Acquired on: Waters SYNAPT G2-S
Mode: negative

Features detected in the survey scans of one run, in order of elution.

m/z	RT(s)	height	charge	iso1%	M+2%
327.127	66	4.5e2	-	-	-
207.012	66	4.4e2	-	-	-
117.018	68	4.2e3	-	-	-
100.039	68	2.1e3	-	-	-
225.134	68	2.0e3	-	-	-
190.964	68	2.0e3	-	-	-
305.049	68	1.4e3	-	-	-
272.038	68	1.3e3	-	-	-
295.100	68	1.2e3	-	-	-
286.102	68	1.0e3	-	-	-
103.039	68	7.8e2	-	-	-
314.094	68	5.6e2	-	-	-
135.029	68	5.1e2	-	-	-
273.949	68	4.1e2	-	-	-
203.101	68	3.8e2	-	-	-
282.061	68	3.1e2	-	-	-
120.012	68	2.8e2	-	-	-
357.082	69	2.4e3	-	-	-
217.033	69	2.0e3	-	-	-
257.058	69	1.8e3	-	-	-
424.042	69	1.7e3	-	-	-
285.999	69	1.6e3	-	-	-
188.001	69	1.6e3	-	-	-
134.046	69	1.5e3	-	-	-
300.068	69	1.5e3	-	-	-
165.054	69	1.3e3	-	-	-
155.033	69	1.2e3	-	-	-
262.037	69	1.1e3	-	-	-
218.047	69	1.1e3	-	-	-
206.046	69	8.7e2	-	-	-
280.083	69	8.4e2	-	-	-
232.080	69	7.2e2	-	-	-
304.100	69	7.2e2	-	-	-
127.039	69	4.5e2	-	-	-
114.055	69	2.5e2	-	-	-
338.049	69	2.5e2	-	-	-
163.043	69	2.5e2	-	-	-
115.039	70	4.4e3	1	6	-
206.995	70	4.0e3	-	-	-
130.050	70	2.8e3	-	-	-
634.059	70	2.2e3	-	-	-
265.090	70	1.4e3	-	-	-
199.022	70	9.8e2	-	-	-
234.042	70	9.0e2	-	-	-
197.044	70	8.5e2	-	-	-
222.042	70	8.0e2	-	-	-
546.086	70	5.4e2	-	-	-
246.095	70	5.1e2	-	-	-
299.922	70	4.3e2	-	-	-
317.096	70	4.1e2	-	-	-
243.097	70	3.8e2	-	-	-
497.109	70	3.2e2	-	-	-
340.062	70	2.5e2	-	-	-
200.054	71	3.6e3	-	-	-
418.963	71	3.2e3	-	-	-
493.076	71	3.1e3	-	-	-
156.065	71	1.3e3	-	-	-
152.035	71	5.6e2	-	-	-
196.983	71	4.4e2	-	-	-
129.055	71	4.1e2	-	-	-
309.020	71	2.8e2	-	-	-
260.021	72	4.1e3	-	-	-
218.065	72	3.5e3	-	-	-
226.986	72	3.3e3	-	-	-
402.989	72	3.1e3	-	-	-
170.045	72	2.7e3	-	-	-
490.997	72	2.6e3	-	-	-
158.924	72	2.4e3	-	-	-
267.106	72	2.2e3	-	-	-
227.102	72	1.4e3	-	-	-
279.015	72	1.1e3	-	-	-
528.952	72	8.4e2	-	-	-
543.907	72	7.8e2	-	-	-
126.055	72	6.3e2	-	-	-
176.934	72	6.1e2	-	-	-
254.064	72	6.0e2	-	-	-
328.063	72	5.2e2	-	-	-
266.978	72	4.5e2	-	-	-
335.040	72	3.5e2	-	-	-
138.055	72	2.5e2	-	-	-
622.178	73	1.6e3	-	-	-
271.079	73	1.6e3	-	-	-
189.086	73	1.3e3	-	-	-
261.054	73	6.4e2	-	-	-
222.989	74	4.1e3	-	-	-
162.021	74	4.1e3	1	10	-
511.117	74	1.9e3	-	-	-
172.060	74	1.7e3	-	-	-
204.086	74	1.6e3	-	-	-
170.081	74	1.5e3	-	-	-
195.049	74	9.3e2	-	-	-
230.064	74	9.3e2	-	-	-
343.912	74	9.2e2	-	-	-
202.964	74	7.7e2	-	-	-
432.119	74	6.8e2	-	-	-
128.071	74	5.7e2	-	-	-
365.152	74	5.2e2	-	-	-
276.107	74	4.8e2	-	-	-
551.056	74	4.2e2	-	-	-
176.081	74	2.7e2	-	-	-
167.033	75	3.2e3	-	-	-
217.987	75	3.0e3	-	-	-
148.972	75	2.9e3	-	-	-
191.054	75	2.0e3	-	-	-
298.950	75	1.9e3	-	-	-
472.062	75	1.9e3	-	-	-
139.039	75	1.7e3	-	-	-
276.999	75	1.6e3	-	-	-
343.061	75	1.2e3	-	-	-
123.008	75	9.1e2	-	-	-
326.075	75	9.0e2	-	-	-
259.090	75	8.7e2	-	-	-
124.015	75	7.0e2	-	-	-
212.055	75	7.0e2	-	-	-
145.050	75	5.5e2	-	-	-
275.073	75	4.5e2	-	-	-
470.086	75	4.4e2	-	-	-
429.028	75	4.3e2	-	-	-
109.028	75	4.2e2	-	-	-
203.971	75	4.0e2	-	-	-
198.999	75	3.9e2	-	-	-
287.084	75	3.3e2	-	-	-
173.044	75	2.7e2	-	-	-
504.092	75	2.6e2	-	-	-
202.070	76	4.5e3	-	-	-
188.984	76	4.3e3	-	-	-
117.055	76	3.7e3	-	-	-
184.060	76	2.4e3	-	-	-
101.024	76	2.0e3	-	-	-
361.047	76	1.3e3	-	-	-
459.956	76	1.1e3	-	-	-
183.027	76	1.0e3	-	-	-
158.081	76	8.2e2	-	-	-
323.093	76	6.9e2	-	-	-
445.000	76	5.5e2	-	-	-
140.071	76	5.3e2	-	-	-
123.044	76	2.5e2	-	-	-
657.088	77	1.4e3	-	-	-
133.050	77	7.9e2	-	-	-
614.234	77	6.4e2	-	-	-
306.060	77	5.7e2	-	-	-
281.025	79	1.5e3	-	-	-
263.021	79	1.4e3	-	-	-
471.920	79	1.3e3	-	-	-
303.026	79	1.0e3	-	-	-
147.065	79	9.8e2	-	-	-
130.086	79	8.8e2	-	-	-
179.034	79	8.7e2	-	-	-
250.037	80	2.7e3	-	-	-
248.969	80	2.0e3	-	-	-
512.060	80	1.3e3	-	-	-
232.027	80	1.0e3	-	-	-
218.012	80	6.5e2	-	-	-
260.075	80	5.0e2	-	-	-
243.048	80	2.4e2	-	-	-
174.076	81	4.1e3	-	-	-
448.920	81	3.8e3	-	-	-
108.045	81	3.2e3	-	-	-
186.076	81	3.2e3	1	13	-
141.018	81	2.4e3	-	-	-
142.087	81	1.2e3	-	-	-
169.013	81	1.2e3	-	-	-
114.092	81	8.0e2	-	-	-
514.062	81	5.3e2	1	53	-
423.936	81	3.5e2	-	-	-
340.900	81	3.1e2	-	-	-
280.083	82	1.2e3	-	-	-
525.048	82	7.9e2	-	-	-
279.993	83	3.8e3	-	-	-
252.053	83	3.6e3	-	-	-
143.034	83	2.1e3	-	-	-
155.034	83	1.2e3	-	-	-
639.132	83	1.1e3	-	-	-
281.087	83	1.0e3	-	-	-
547.027	83	7.9e2	-	-	-
238.081	83	7.5e2	-	-	-
206.047	83	5.2e2	-	-	-
341.046	83	4.4e2	-	-	-
277.055	83	3.9e2	-	-	-
402.046	83	3.1e2	-	-	-
331.062	83	2.8e2	-	-	-
475.108	83	2.7e2	-	-	-
326.048	84	3.2e3	-	-	-
230.011	84	1.4e3	-	-	-
213.086	84	1.3e3	-	-	-
269.124	84	9.6e2	-	-	-
193.034	84	8.7e2	-	-	-
619.091	84	3.7e2	-	-	-
394.071	84	2.8e2	-	-	-
432.979	85	4.1e3	-	-	-
417.005	85	4.0e3	-	-	-
144.066	85	3.0e3	-	-	-
301.100	85	1.2e3	-	-	-
278.068	85	1.1e3	-	-	-
493.076	85	1.1e3	-	-	-
432.121	85	1.0e3	-	-	-
202.017	85	6.5e2	-	-	-
663.117	85	4.7e2	-	-	-
499.210	85	2.8e2	-	-	-
170.045	86	2.3e3	-	-	-
367.029	86	1.3e3	-	-	-
126.055	86	1.3e3	-	-	-
226.011	86	9.8e2	-	-	-
188.091	86	8.9e2	-	-	-
251.068	86	8.0e2	-	-	-
424.032	87	3.9e3	1	18	-
205.070	87	2.4e3	-	-	-
241.081	87	2.0e3	-	-	-
290.085	87	1.6e3	-	-	-
250.037	87	1.5e3	-	-	-
305.042	87	1.4e3	-	-	-
210.036	87	1.3e3	-	-	-
141.055	87	1.1e3	-	-	-
188.056	87	1.0e3	-	-	-
192.022	87	6.1e2	-	-	-
259.091	87	6.1e2	-	-	-
100.076	87	5.1e2	-	-	-
185.044	87	5.0e2	-	-	-
179.055	87	4.5e2	-	-	-
469.538	87	3.7e2	-	-	-
343.063	87	2.5e2	-	-	-
116.035	88	3.7e3	-	-	-
344.094	88	2.7e3	-	-	-
313.054	88	2.1e3	-	-	-
409.120	88	1.8e3	-	-	-
232.027	88	1.8e3	-	-	-
296.078	88	1.8e3	-	-	-
172.096	88	1.7e3	-	-	-
383.115	88	1.2e3	-	-	-
147.065	88	1.0e3	-	-	-
327.128	88	8.8e2	-	-	-
398.140	88	7.8e2	-	-	-
188.055	88	7.2e2	-	-	-
344.036	88	6.6e2	-	-	-
254.988	88	6.4e2	-	-	-
317.043	88	6.1e2	-	-	-
341.081	88	4.6e2	-	-	-
183.076	88	3.8e2	-	-	-
137.024	88	3.8e2	-	-	-
723.097	90	2.7e3	-	-	-
245.058	90	1.6e3	-	-	-
299.074	90	1.4e3	-	-	-
123.008	90	8.6e2	-	-	-
519.089	90	7.4e2	-	-	-
302.084	90	4.3e2	-	-	-
353.104	90	2.7e2	-	-	-
265.090	91	3.8e3	1	11	-
135.044	91	2.3e3	-	-	-
157.076	91	1.7e3	-	-	-
145.097	91	1.6e3	-	-	-
491.111	91	1.4e3	-	-	-
262.000	91	1.0e3	-	-	-
556.939	91	9.1e2	-	-	-
540.968	91	6.4e2	-	-	-
208.987	91	6.4e2	-	-	-
200.985	91	5.4e2	-	-	-
147.011	91	4.9e2	-	-	-
675.101	91	3.9e2	-	-	-
578.920	91	3.7e2	-	-	-
133.030	91	2.9e2	-	-	-
120.012	92	3.7e3	-	-	-
213.086	92	3.4e3	-	-	-
219.076	92	1.7e3	-	-	-
224.961	92	1.7e3	-	-	-
266.031	92	1.4e3	-	-	-
192.980	92	1.0e3	-	-	-
203.054	92	6.3e2	-	-	-
499.057	92	4.8e2	-	-	-
200.951	92	4.2e2	-	-	-
291.060	92	2.7e2	-	-	-
493.112	92	2.4e2	-	-	-
137.035	93	2.6e3	-	-	-
251.111	93	2.4e3	-	-	-
227.054	93	1.7e3	-	-	-
287.087	93	1.7e3	-	-	-
454.185	93	1.7e3	1	22	-
171.065	93	1.5e3	-	-	-
389.104	93	8.6e2	-	-	-
300.117	93	7.4e2	-	-	-
128.071	93	7.3e2	-	-	-
598.236	93	5.8e2	-	-	-
276.016	93	4.3e2	-	-	-
497.103	93	3.1e2	-	-	-
309.116	94	3.9e3	1	12	-
172.060	94	2.0e3	-	-	-
232.081	94	1.6e3	-	-	-
177.009	94	1.2e3	-	-	-
145.049	94	1.2e3	-	-	-
557.214	94	1.1e3	-	-	-
243.049	94	9.8e2	-	-	-
440.077	94	9.1e2	-	-	-
351.088	94	6.8e2	-	-	-
290.030	94	3.1e2	-	-	-
220.974	95	4.5e3	-	-	-
476.086	95	3.9e3	-	-	-
540.233	95	2.9e3	-	-	-
341.090	95	9.0e2	-	-	-
158.924	95	8.1e2	-	-	-
316.068	95	5.8e2	-	-	-
307.100	95	4.6e2	-	-	-
249.096	95	3.6e2	-	-	-
158.081	96	3.9e3	-	-	-
244.081	96	3.3e3	1	12	-
184.060	96	2.9e3	-	-	-
116.071	96	2.5e3	-	-	-
301.994	96	2.3e3	-	-	-
141.018	96	1.1e3	-	-	-
327.099	96	6.4e2	-	-	-
359.058	96	5.0e2	-	-	-
447.107	96	4.6e2	-	-	-
160.039	97	1.7e3	-	-	-
360.090	97	1.5e3	-	-	-
285.071	97	1.4e3	-	-	-
127.039	97	1.0e3	-	-	-
418.124	97	7.9e2	-	-	-
410.067	97	7.5e2	-	-	-
542.103	97	7.5e2	-	-	-
241.118	97	7.4e2	-	-	-
157.050	97	3.3e2	-	-	-
267.071	98	3.5e3	-	-	-
291.015	98	3.2e3	-	-	-
234.990	98	2.1e3	-	-	-
302.078	98	2.1e3	-	-	-
320.089	98	1.8e3	-	-	-
642.120	98	1.4e3	-	-	-
245.057	98	1.3e3	-	-	-
239.066	98	1.0e3	-	-	-
335.095	98	1.0e3	-	-	-
241.045	98	9.1e2	-	-	-
191.090	98	3.7e2	-	-	-
179.055	98	3.5e2	-	-	-
250.073	99	3.5e3	-	-	-
143.034	99	3.2e3	-	-	-
329.048	99	2.7e3	-	-	-
281.123	99	2.6e3	-	-	-
279.015	99	1.9e3	-	-	-
319.059	99	1.8e3	-	-	-
340.064	99	1.8e3	-	-	-
120.012	99	1.7e3	-	-	-
382.113	99	1.5e3	-	-	-
121.030	99	1.5e3	-	-	-
289.137	99	1.3e3	-	-	-
435.071	99	1.3e3	-	-	-
505.111	99	1.2e3	-	-	-
200.055	99	1.1e3	-	-	-
353.105	99	1.0e3	-	-	-
414.106	99	8.8e2	-	-	-
242.065	99	7.2e2	-	-	-
292.046	99	6.3e2	-	-	-
371.097	99	5.5e2	-	-	-
156.065	99	5.3e2	-	-	-
355.068	99	4.8e2	-	-	-
315.117	99	3.9e2	-	-	-
199.060	99	3.7e2	-	-	-
141.055	99	3.2e2	-	-	-
137.024	101	4.4e3	-	-	-
625.092	101	3.0e3	-	-	-
273.059	101	1.9e3	-	-	-
286.090	101	1.7e3	-	-	-
582.244	101	1.2e3	-	-	-
361.110	101	1.1e3	-	-	-
213.038	101	8.7e2	-	-	-
245.062	101	5.9e2	-	-	-
296.097	102	3.2e3	-	-	-
115.039	102	2.8e3	-	-	-
419.114	102	2.5e3	-	-	-
288.016	102	2.3e3	-	-	-
415.083	102	2.1e3	-	-	-
169.013	102	1.6e3	-	-	-
299.037	102	7.6e2	-	-	-
201.039	102	5.1e2	-	-	-
230.011	103	3.5e3	-	-	-
471.156	103	3.5e3	-	-	-
214.070	103	3.0e3	-	-	-
129.055	103	2.9e3	-	-	-
293.085	103	2.8e3	-	-	-
242.102	103	2.7e3	-	-	-
243.133	103	2.6e3	-	-	-
409.039	103	2.3e3	-	-	-
246.005	103	2.3e3	-	-	-
491.097	103	2.1e3	-	-	-
227.065	103	1.7e3	-	-	-
256.080	103	1.5e3	-	-	-
283.041	103	1.3e3	-	-	-
228.085	103	1.1e3	-	-	-
302.133	103	1.1e3	-	-	-
155.034	103	8.3e2	-	-	-
363.087	103	7.9e2	-	-	-
268.079	103	7.5e2	-	-	-
231.991	103	7.1e2	-	-	-
328.109	103	6.4e2	-	-	-
352.065	103	4.2e2	-	-	-
142.050	104	4.5e3	-	-	-
245.112	104	3.8e3	-	-	-
173.008	104	2.7e3	-	-	-
289.054	104	2.4e3	-	-	-
246.096	104	1.7e3	-	-	-
271.044	104	1.5e3	-	-	-
257.064	104	1.1e3	-	-	-
187.060	104	9.3e2	-	-	-
